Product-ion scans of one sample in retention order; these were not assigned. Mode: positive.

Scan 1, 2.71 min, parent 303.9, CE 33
111.1[3]
199.1[26]
271.3[7]
272.2[3]
285.4[7]
286.3[23]
286.9[100]

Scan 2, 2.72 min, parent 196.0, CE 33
163.2[17]
163.9[100]
177.1[5]
178.1[4]
179.1[4]
181.8[5]

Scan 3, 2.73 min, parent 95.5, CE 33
94.9[100]

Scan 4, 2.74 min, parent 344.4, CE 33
327.3[100]

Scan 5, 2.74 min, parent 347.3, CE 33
311.2[12]
312.4[3]
328.4[14]
329.2[100]
330.2[30]

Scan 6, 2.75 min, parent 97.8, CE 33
54.9[2]
68.9[2]
98.0[100]

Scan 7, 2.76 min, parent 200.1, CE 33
153.9[100]
182.9[10]

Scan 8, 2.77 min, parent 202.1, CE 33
154.1[6]
155.1[29]
156.0[100]
157.1[5]
184.0[4]
185.0[10]

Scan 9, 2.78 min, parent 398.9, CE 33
154.0[13]
200.0[100]

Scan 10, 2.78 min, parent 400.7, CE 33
153.9[11]
155.1[6]
199.9[100]
201.0[78]
288.4[4]

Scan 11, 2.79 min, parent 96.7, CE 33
96.0[34]
97.0[100]

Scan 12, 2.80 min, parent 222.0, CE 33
120.1[5]
127.2[5]
151.3[5]
161.0[7]
163.0[6]
165.1[8]
175.0[10]
178.1[15]
187.0[5]
189.1[6]
190.0[8]
193.0[11]
194.2[6]
202.2[7]
203.0[39]
204.2[100]
205.0[29]
206.2[5]

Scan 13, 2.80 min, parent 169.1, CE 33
141.0[8]
150.1[41]
151.1[100]
152.0[47]

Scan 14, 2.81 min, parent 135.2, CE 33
89.0[100]
106.9[3]
135.0[27]

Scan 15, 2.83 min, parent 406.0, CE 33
133.0[3]
173.2[9]
175.1[100]
209.2[7]
227.1[16]
244.1[27]
245.2[4]
259.1[11]
334.7[2]
353.2[17]
374.2[17]
375.4[2]
380.6[3]
387.3[5]
388.4[6]
389.1[5]

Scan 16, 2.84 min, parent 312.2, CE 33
163.0[7]
293.4[2]
294.2[12]
295.0[100]

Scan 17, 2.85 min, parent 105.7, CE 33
72.9[3]
76.9[2]
86.9[5]
87.9[8]
88.9[3]
105.9[100]

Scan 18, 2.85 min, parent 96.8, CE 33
69.0[1]
97.0[100]

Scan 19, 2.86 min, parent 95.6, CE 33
94.9[77]
95.9[100]

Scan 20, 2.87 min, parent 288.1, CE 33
160.9[9]
171.2[2]
180.1[7]
199.2[3]
217.1[10]
235.1[16]
252.4[17]
253.0[73]
269.4[3]
270.0[4]
270.8[100]

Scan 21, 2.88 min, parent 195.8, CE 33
162.9[16]
163.9[100]
177.2[8]
178.1[6]
179.1[3]
182.0[4]

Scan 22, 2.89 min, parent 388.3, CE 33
371.4[100]

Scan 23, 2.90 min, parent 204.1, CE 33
185.2[5]
186.9[100]

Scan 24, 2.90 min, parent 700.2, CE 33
205.1[7]
235.0[100]
263.3[2]
271.0[8]
291.3[10]
323.3[17]
341.2[91]
357.9[3]
358.9[12]
520.4[15]

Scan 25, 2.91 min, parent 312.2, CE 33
162.9[9]
294.9[100]

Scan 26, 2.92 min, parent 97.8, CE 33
68.9[2]
97.9[100]

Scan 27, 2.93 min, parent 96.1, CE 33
94.9[81]
95.8[100]

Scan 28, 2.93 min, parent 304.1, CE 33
111.1[3]
199.0[24]
243.3[2]
258.2[5]
260.3[2]
271.1[2]
285.3[6]
286.2[21]
286.9[100]

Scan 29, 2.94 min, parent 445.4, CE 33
253.2[3]
283.3[3]
298.3[2]
301.3[52]
302.3[8]
315.1[32]
316.2[4]
325.2[3]
343.2[79]
344.2[12]
365.3[4]
383.2[100]
384.2[20]
385.3[23]
386.4[4]
427.3[60]
428.4[12]
429.3[2]

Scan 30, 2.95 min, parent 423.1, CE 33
293.2[100]
404.2[2]
405.3[25]
406.2[2]

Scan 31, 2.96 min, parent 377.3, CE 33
243.2[100]
244.2[13]
359.2[16]
360.3[3]

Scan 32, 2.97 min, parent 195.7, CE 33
163.1[24]
163.9[100]
177.1[8]
178.1[6]
179.1[3]
181.8[5]

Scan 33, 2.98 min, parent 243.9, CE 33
198.0[100]
226.8[9]

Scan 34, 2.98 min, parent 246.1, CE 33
199.2[15]
199.9[100]
200.9[8]
228.9[11]

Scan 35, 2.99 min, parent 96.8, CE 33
55.1[1]
69.0[1]
78.9[1]
96.8[100]

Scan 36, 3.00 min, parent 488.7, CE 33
198.0[19]
199.0[3]
200.1[12]
243.9[100]
245.0[18]
246.0[56]

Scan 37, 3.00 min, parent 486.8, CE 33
198.0[21]
244.0[100]
311.4[2]

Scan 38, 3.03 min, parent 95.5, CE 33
94.9[100]

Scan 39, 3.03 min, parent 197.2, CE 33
150.0[7]
151.1[6]
178.1[100]
179.1[96]
180.1[6]

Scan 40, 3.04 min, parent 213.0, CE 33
120.2[6]
127.9[22]
129.9[5]
153.1[6]
154.0[100]
155.1[5]
166.2[5]
166.9[11]
168.9[6]
177.1[25]
178.1[5]
180.1[14]
181.0[32]
185.1[7]
194.0[18]
195.0[88]
196.0[24]
197.0[26]

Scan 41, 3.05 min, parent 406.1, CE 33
151.1[6]
167.1[5]
173.1[3]
191.1[3]
209.2[100]
227.0[37]
389.2[4]

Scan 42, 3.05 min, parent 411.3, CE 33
175.1[7]
185.0[7]
201.1[43]
203.0[94]
231.2[25]
249.1[83]
250.2[8]
291.3[7]
321.3[11]
327.3[49]
328.4[8]
351.2[16]
353.3[10]
355.3[100]
356.4[12]
367.4[6]
393.4[94]
394.5[15]

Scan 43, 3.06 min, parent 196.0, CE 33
149.1[3]
150.2[6]
163.0[19]
163.8[100]
167.0[2]
177.1[24]
178.0[86]
179.2[5]
181.8[4]

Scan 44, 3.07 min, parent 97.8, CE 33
54.9[2]
68.9[3]
70.0[1]
97.9[100]

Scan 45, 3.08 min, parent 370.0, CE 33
159.1[4]
177.0[18]
327.5[4]
335.1[100]
352.1[8]
353.0[41]

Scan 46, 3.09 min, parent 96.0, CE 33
94.9[80]
95.8[100]

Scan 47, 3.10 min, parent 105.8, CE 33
59.9[2]
73.0[3]
77.0[1]
86.8[5]
88.0[10]
88.9[3]
106.0[100]

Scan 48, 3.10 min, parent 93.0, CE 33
60.9[5]
73.8[2]
75.1[3]
92.9[100]

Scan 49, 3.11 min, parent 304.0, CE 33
199.0[18]
248.2[5]
262.3[3]
274.2[4]
285.3[4]
286.9[100]

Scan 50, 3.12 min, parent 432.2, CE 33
148.9[10]
167.1[10]
198.1[3]
199.2[37]
201.3[4]
216.5[4]
217.1[36]
235.0[100]
252.2[5]
253.1[19]
269.1[8]
395.7[7]
396.8[13]
413.3[8]
414.3[10]
415.2[36]
416.6[7]
422.2[3]

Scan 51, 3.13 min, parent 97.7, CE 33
54.9[2]
68.9[2]
97.8[100]

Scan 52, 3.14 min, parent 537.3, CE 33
281.2[3]
301.3[3]
327.5[4]
343.1[32]
357.2[13]
375.1[43]
503.1[3]
505.2[4]
519.3[100]
520.3[4]

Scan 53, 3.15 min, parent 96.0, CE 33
94.9[75]
95.9[100]

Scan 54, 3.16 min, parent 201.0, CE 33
71.9[2]
154.0[4]
183.1[5]
184.2[100]

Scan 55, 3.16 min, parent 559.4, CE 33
483.4[5]
485.4[4]
527.3[100]
528.3[24]
541.4[8]
542.5[2]

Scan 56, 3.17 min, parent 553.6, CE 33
163.1[8]
373.2[8]
390.3[14]
391.4[13]
471.5[9]
506.1[12]
507.4[16]
508.3[17]
516.4[7]
517.4[13]
518.7[11]
526.3[6]
534.4[100]
535.4[54]
536.6[12]
537.5[6]
538.5[8]
543.4[8]

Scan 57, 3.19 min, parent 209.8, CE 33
134.0[19]
135.1[13]
136.0[10]
137.1[4]
149.0[4]
151.1[3]
163.0[7]
164.1[10]
166.1[4]
167.1[4]
175.1[4]
177.0[17]
177.9[56]
181.0[6]
182.0[5]
191.1[44]
192.1[35]
193.0[100]

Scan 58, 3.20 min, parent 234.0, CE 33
217.1[100]

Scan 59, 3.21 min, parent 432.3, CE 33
129.1[5]
142.9[7]
157.1[8]
159.2[3]
171.1[2]
189.2[3]
199.2[68]
201.2[6]
215.8[3]
217.1[100]
235.1[94]
239.1[3]
379.3[2]
395.7[3]
397.0[11]
414.1[92]
415.1[5]

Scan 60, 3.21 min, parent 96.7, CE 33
69.0[2]
96.9[100]

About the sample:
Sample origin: Nicotiana tabacum
Run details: method: LC-MS positive ion mode, Thermo LTQ; material: leaf; strain: White Burley
Data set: M-CMV infected Nicotiana tabacum
